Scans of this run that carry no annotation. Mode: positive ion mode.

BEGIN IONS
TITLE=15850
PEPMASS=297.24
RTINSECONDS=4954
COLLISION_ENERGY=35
108.970 1
111.027 1
121.117 1
123.135 1
168.990 3
172.979 1
179.231 1
182.968 2
197.005 3
225.105 2
236.239 1
237.041 4
239.187 12
243.221 6
255.974 1
261.007 8
279.189 100
281.308 1
END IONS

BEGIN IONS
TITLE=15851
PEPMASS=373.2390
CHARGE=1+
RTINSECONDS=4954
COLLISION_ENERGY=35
132.976 2
157.062 5
158.854 3
168.982 9
172.858 4
182.859 2
187.200 5
200.132 8
201.020 2
214.871 2
239.253 2
241.026 1
251.298 4
253.183 3
257.015 2
266.876 2
273.166 2
279.242 47
281.331 11
283.199 14
311.299 6
319.077 10
324.283 3
327.087 4
329.235 5
336.703 9
337.308 2
339.267 6
340.328 2
342.314 2
354.672 23
355.281 100
356.389 2
358.054 9
359.026 3
363.882 3
END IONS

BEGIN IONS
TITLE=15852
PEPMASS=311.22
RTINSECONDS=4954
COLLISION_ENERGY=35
109.076 1
129.002 3
138.977 1
183.158 2
185.054 2
195.194 4
211.085 2
223.226 2
226.904 1
235.280 1
236.933 3
241.200 1
249.193 2
251.142 3
253.009 2
265.115 1
266.209 1
269.335 2
270.234 2
275.270 15
283.184 3
293.267 100
END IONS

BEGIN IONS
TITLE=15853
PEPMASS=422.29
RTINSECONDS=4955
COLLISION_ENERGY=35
132.087 15
146.910 15
158.952 7
215.203 20
227.018 10
245.197 18
251.249 6
259.191 9
261.307 7
264.735 83
281.339 27
307.795 14
313.253 14
319.263 26
335.194 12
339.095 21
355.248 13
359.222 20
361.316 12
369.085 59
372.318 8
373.267 27
386.241 8
387.043 17
404.301 100
405.252 9
END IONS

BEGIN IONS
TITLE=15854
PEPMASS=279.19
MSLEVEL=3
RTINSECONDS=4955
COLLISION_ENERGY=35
80.782 6
92.973 22
95.059 19
108.751 6
111.103 12
122.928 39
140.986 18
147.066 66
151.017 13
159.087 9
161.241 58
163.209 10
165.288 14
168.928 7
182.890 19
183.519 28
186.951 32
189.074 21
203.167 48
207.596 10
209.026 5
220.873 9
233.086 52
235.508 10
237.059 15
243.446 73
249.452 14
251.521 17
259.113 41
261.276 100
270.370 32
273.755 24
END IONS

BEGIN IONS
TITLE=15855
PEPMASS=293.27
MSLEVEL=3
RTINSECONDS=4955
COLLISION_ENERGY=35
95.068 2
98.974 6
113.008 3
123.224 2
135.097 8
137.124 3
138.817 3
152.950 10
155.224 2
161.314 4
165.116 4
169.006 2
172.138 2
175.092 5
177.269 2
179.255 4
181.078 4
183.144 7
189.251 6
193.128 4
194.718 3
197.006 26
201.304 5
205.196 8
207.213 8
215.094 2
229.562 2
230.997 4
233.451 5
235.246 40
245.538 4
247.025 12
249.331 2
250.921 30
257.325 10
275.278 100
END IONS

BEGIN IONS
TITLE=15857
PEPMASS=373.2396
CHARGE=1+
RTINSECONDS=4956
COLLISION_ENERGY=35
150.925 5
157.162 15
158.911 13
175.052 11
187.062 31
225.060 15
229.158 6
258.997 4
265.210 17
273.120 13
279.242 58
279.943 11
285.282 5
298.912 8
309.298 13
337.304 40
344.295 14
355.389 100
355.993 35
END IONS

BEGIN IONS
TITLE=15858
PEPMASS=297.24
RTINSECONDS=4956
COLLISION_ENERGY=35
108.886 2
125.097 1
139.026 3
151.137 1
163.080 2
170.873 3
196.948 2
221.256 3
223.130 3
225.056 4
227.223 2
237.236 3
239.237 3
243.074 9
249.194 1
251.202 2
253.039 1
256.793 1
261.043 8
269.196 3
279.245 100
281.250 3
288.091 2
END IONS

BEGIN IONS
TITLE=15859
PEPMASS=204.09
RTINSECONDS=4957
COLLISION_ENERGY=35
95.859 14
113.970 55
125.939 45
126.883 3
137.869 20
143.963 99
144.982 4
149.903 7
156.045 19
162.061 7
167.967 100
185.999 49
END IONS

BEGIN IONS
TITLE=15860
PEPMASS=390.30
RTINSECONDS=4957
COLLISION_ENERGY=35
323.345 1
341.334 100
355.261 1
359.074 6
360.178 1
372.325 4
373.192 1
END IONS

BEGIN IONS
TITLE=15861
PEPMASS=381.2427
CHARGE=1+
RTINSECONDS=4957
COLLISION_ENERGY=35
157.056 2
165.032 1
194.807 1
217.973 2
223.102 1
228.194 2
232.875 1
235.179 3
264.749 1
276.236 2
279.274 4
280.796 2
282.858 1
291.087 6
293.318 2
306.288 2
319.236 2
322.393 2
323.772 5
325.202 3
329.731 2
332.178 2
339.997 2
346.091 2
357.949 1
363.255 100
364.290 4
371.934 2
END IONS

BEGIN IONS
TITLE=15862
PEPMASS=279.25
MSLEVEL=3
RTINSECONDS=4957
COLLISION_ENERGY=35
96.916 15
107.052 28
109.016 25
123.136 25
144.979 4
147.020 7
167.117 24
169.180 15
182.961 21
193.237 15
195.056 11
199.338 17
203.144 24
210.906 10
219.264 19
221.190 17
235.359 27
237.361 9
243.147 30
251.266 38
261.305 100
END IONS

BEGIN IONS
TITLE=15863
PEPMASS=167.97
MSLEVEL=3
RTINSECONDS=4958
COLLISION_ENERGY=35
69.790 3
79.971 10
98.356 9
108.177 13
108.953 1
109.890 44
122.058 2
126.034 100
127.051 9
138.028 25
149.987 68
END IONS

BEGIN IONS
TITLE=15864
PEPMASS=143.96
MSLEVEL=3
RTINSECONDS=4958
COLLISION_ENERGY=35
80.060 1
83.956 3
97.836 2
108.859 2
125.913 100
END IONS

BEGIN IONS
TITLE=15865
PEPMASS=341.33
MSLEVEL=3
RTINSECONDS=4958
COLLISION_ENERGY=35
120.762 5
137.086 2
147.156 2
160.949 1
165.269 3
176.922 3
184.935 3
191.305 3
203.163 3
219.262 2
231.128 4
247.432 2
259.352 4
261.890 3
281.268 2
305.410 2
313.607 1
323.292 100
END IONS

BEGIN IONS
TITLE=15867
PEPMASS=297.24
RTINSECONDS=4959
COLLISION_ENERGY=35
108.986 1
135.144 2
136.917 2
155.048 1
169.091 2
178.878 1
197.078 2
203.065 2
225.168 4
227.162 4
233.118 2
237.039 4
239.214 4
243.091 7
249.148 1
250.952 4
254.859 2
261.141 8
279.187 100
281.236 2
288.076 3
END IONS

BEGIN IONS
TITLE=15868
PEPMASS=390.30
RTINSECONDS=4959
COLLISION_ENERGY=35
323.312 1
341.263 100
358.758 5
372.238 1
373.111 2
END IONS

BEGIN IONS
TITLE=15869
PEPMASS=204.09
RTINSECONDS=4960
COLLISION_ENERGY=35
95.929 14
97.057 3
103.026 1
108.915 1
113.998 54
125.884 46
126.897 5
137.983 26
143.994 100
145.028 6
149.976 9
153.035 2
156.000 17
161.958 6
168.017 82
173.900 5
186.055 43
187.137 4
END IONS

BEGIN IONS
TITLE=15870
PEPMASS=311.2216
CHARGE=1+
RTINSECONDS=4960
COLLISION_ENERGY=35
141.140 1
149.182 1
156.939 1
161.017 1
169.033 2
173.106 1
181.108 1
186.193 1
192.900 1
194.919 6
211.244 2
214.977 1
223.210 1
233.156 2
239.013 2
249.170 2
253.111 6
267.159 1
275.160 16
283.159 1
293.191 100
294.130 1
END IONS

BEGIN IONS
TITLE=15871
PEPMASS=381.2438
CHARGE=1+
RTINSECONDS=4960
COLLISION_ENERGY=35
135.170 1
166.802 2
169.175 1
192.973 3
264.228 2
279.205 2
281.003 1
282.041 1
291.038 5
291.943 2
294.926 2
303.160 1
305.337 2
311.183 2
314.135 2
321.355 1
327.196 3
337.003 1
345.051 5
346.219 4
354.067 1
363.264 100
END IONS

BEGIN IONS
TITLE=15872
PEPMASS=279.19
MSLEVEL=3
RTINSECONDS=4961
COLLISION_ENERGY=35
84.712 2
93.009 2
95.003 9
96.659 3
98.938 3
105.091 2
106.944 6
109.040 13
119.742 2
127.139 3
134.975 2
137.072 5
141.101 3
149.411 5
151.059 6
153.103 15
155.107 3
160.994 6
163.204 1
169.131 20
172.965 7
179.229 2
181.247 5
187.090 4
191.304 3
194.349 5
203.139 5
211.218 2
219.291 7
221.076 35
223.441 3
233.613 2
235.104 8
237.094 32
243.244 36
261.276 100
END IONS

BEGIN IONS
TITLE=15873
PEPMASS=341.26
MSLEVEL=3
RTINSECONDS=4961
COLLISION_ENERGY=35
108.488 2
121.062 3
149.114 3
151.106 2
161.035 3
175.306 2
201.288 2
203.186 2
217.084 3
224.939 1
247.493 2
285.184 3
323.304 100
END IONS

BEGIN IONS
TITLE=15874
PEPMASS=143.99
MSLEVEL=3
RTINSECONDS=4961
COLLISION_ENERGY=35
125.960 100
END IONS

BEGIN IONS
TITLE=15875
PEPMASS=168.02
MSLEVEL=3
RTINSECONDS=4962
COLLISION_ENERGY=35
98.090 10
108.896 9
109.896 59
125.895 100
126.992 43
138.054 9
150.002 90
END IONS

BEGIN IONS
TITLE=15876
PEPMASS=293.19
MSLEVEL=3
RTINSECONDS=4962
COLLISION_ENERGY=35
110.994 13
123.039 3
124.998 10
126.249 6
128.997 4
140.843 3
151.082 3
153.151 13
169.110 6
175.000 12
181.236 15
183.354 6
193.072 2
197.124 13
209.232 16
215.039 4
217.087 10
219.135 3
233.147 14
235.303 14
247.323 4
251.253 11
257.176 17
263.494 4
265.145 30
275.281 100
END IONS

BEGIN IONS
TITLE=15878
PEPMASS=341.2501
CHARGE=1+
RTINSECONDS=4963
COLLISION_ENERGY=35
120.945 1
146.980 4
149.002 2
161.003 1
162.947 1
175.178 1
189.099 2
205.197 1
231.196 3
247.244 3
299.095 4
305.112 2
323.283 100
END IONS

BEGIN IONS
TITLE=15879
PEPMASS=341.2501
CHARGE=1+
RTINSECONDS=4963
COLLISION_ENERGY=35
185.106 2
213.242 1
243.277 1
247.313 2
248.910 1
294.218 1
301.135 1
307.214 6
325.285 100
326.214 2
328.232 1
END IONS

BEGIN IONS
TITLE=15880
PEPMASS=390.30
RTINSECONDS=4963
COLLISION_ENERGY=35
323.196 2
341.277 100
355.055 5
357.165 2
359.092 9
372.058 1
373.050 4
END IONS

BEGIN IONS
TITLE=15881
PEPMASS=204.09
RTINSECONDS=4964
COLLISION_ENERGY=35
84.003 2
84.954 2
95.927 14
97.032 3
113.954 52
125.986 44
126.902 8
137.938 24
144.005 100
145.030 7
150.040 8
156.020 21
162.170 2
163.014 1
167.904 89
173.877 4
185.980 47
187.060 2
END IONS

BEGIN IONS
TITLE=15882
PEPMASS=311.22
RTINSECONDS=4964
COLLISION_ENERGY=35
138.941 2
140.957 2
143.039 2
149.010 1
157.076 1
163.191 1
166.911 1
177.162 1
181.009 2
185.019 2
191.193 1
195.056 1
196.997 1
199.165 2
200.219 1
209.035 1
211.029 3
220.882 2
223.144 2
224.982 3
227.131 2
235.273 1
237.271 1
239.189 3
253.089 8
256.801 2
266.916 3
269.154 2
275.329 14
283.137 3
290.323 1
293.202 100
END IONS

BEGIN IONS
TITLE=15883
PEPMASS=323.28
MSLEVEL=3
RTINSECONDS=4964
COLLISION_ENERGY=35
94.884 3
108.982 5
121.068 10
134.998 15
144.867 3
149.103 9
152.977 6
155.040 3
157.086 4
162.966 6
168.913 14
170.904 4
172.874 4
177.123 3
181.125 4
183.048 23
191.248 3
197.139 5
199.061 7
211.454 5
221.255 4
223.182 5
225.216 3
227.083 6
237.169 6
239.285 6
245.275 22
247.169 42
253.237 6
267.287 12
277.262 4
279.042 4
281.308 13
287.297 9
295.258 10
305.295 100
END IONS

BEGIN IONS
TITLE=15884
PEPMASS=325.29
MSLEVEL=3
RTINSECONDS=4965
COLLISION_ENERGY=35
119.168 2
120.910 5
123.115 2
131.162 2
135.039 2
137.188 4
141.102 5
142.772 2
151.090 5
158.774 2
162.952 2
171.250 8
179.206 1
180.848 4
184.987 4
191.195 3
206.341 2
211.297 3
219.275 2
225.153 7
227.206 2
229.318 2
239.118 3
241.359 7
243.211 4
247.208 21
252.520 2
254.058 2
265.280 2
267.048 2
277.021 2
283.255 3
289.420 3
297.376 7
307.234 100
307.945 2
END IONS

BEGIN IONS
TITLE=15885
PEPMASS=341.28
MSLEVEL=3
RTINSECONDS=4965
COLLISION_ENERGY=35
134.894 4
144.982 1
146.944 1
205.174 1
231.259 2
247.255 3
285.453 1
323.384 100
END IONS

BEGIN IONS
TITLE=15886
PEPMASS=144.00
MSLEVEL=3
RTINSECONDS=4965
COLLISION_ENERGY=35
117.943 2
126.016 100
END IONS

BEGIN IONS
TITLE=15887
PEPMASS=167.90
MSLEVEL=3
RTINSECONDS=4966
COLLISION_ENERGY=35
68.933 1
80.079 1
80.922 1
98.972 4
107.891 10
108.916 7
110.058 63
115.418 2
121.955 5
125.099 2
126.014 100
127.036 10
137.329 3
138.050 13
150.016 36
END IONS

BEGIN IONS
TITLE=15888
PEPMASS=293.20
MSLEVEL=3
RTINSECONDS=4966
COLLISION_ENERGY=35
96.989 2
107.034 6
110.988 3
112.518 4
118.971 3
120.964 4
122.995 4
130.772 4
136.850 4
141.017 2
143.767 2
147.186 7
148.823 4
150.905 4
152.215 3
161.201 3
163.143 8
165.143 6
167.215 9
169.219 3
183.319 3
191.233 10
197.052 16
209.108 7
215.055 7
221.292 7
223.328 3
229.214 2
233.257 9
235.269 60
237.341 6
247.233 9
251.072 21
257.247 10
265.041 9
275.323 100
END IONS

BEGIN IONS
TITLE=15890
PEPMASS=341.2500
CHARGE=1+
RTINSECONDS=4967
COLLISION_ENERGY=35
108.954 1
121.041 1
135.043 2
146.924 2
161.057 2
189.106 1
202.911 1
217.131 1
245.209 2
247.212 3
323.270 100
END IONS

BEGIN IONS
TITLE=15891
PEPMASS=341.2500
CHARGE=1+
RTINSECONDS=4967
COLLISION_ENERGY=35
205.066 1
208.894 1
247.258 1
307.274 9
319.794 1
325.235 100
END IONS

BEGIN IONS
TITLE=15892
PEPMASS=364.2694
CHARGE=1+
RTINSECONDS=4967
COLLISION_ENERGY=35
106.118 5
109.099 4
123.115 5
151.160 9
152.959 12
157.086 5
177.045 12
196.093 10
202.169 5
210.039 8
219.176 11
221.850 5
233.174 9
256.313 5
259.156 6
264.289 9
274.159 7
275.254 5
278.054 13
278.907 5
299.018 4
305.242 34
308.311 9
313.268 6
315.289 16
317.944 14
319.970 7
322.790 6
328.792 22
332.963 18
337.339 7
341.795 14
345.403 16
346.211 100
347.153 29
355.268 23
END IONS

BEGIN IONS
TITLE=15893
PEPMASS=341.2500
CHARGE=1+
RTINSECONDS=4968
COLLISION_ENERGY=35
109.060 1
134.904 1
135.846 1
146.906 2
149.177 2
161.125 2
175.041 1
176.166 1
185.067 1
202.983 1
232.049 1
247.229 3
248.165 2
253.145 1
279.288 1
293.237 15
306.380 4
311.135 3
313.052 1
323.365 27
324.308 100
325.306 1
END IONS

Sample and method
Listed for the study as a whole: food metagenome, blank sample
Acquired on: LTQ-FT (Thermo Fisher Scientific)
Sample: food: Lactic acid bacteria beverages; organism: food metagenome
Dataset: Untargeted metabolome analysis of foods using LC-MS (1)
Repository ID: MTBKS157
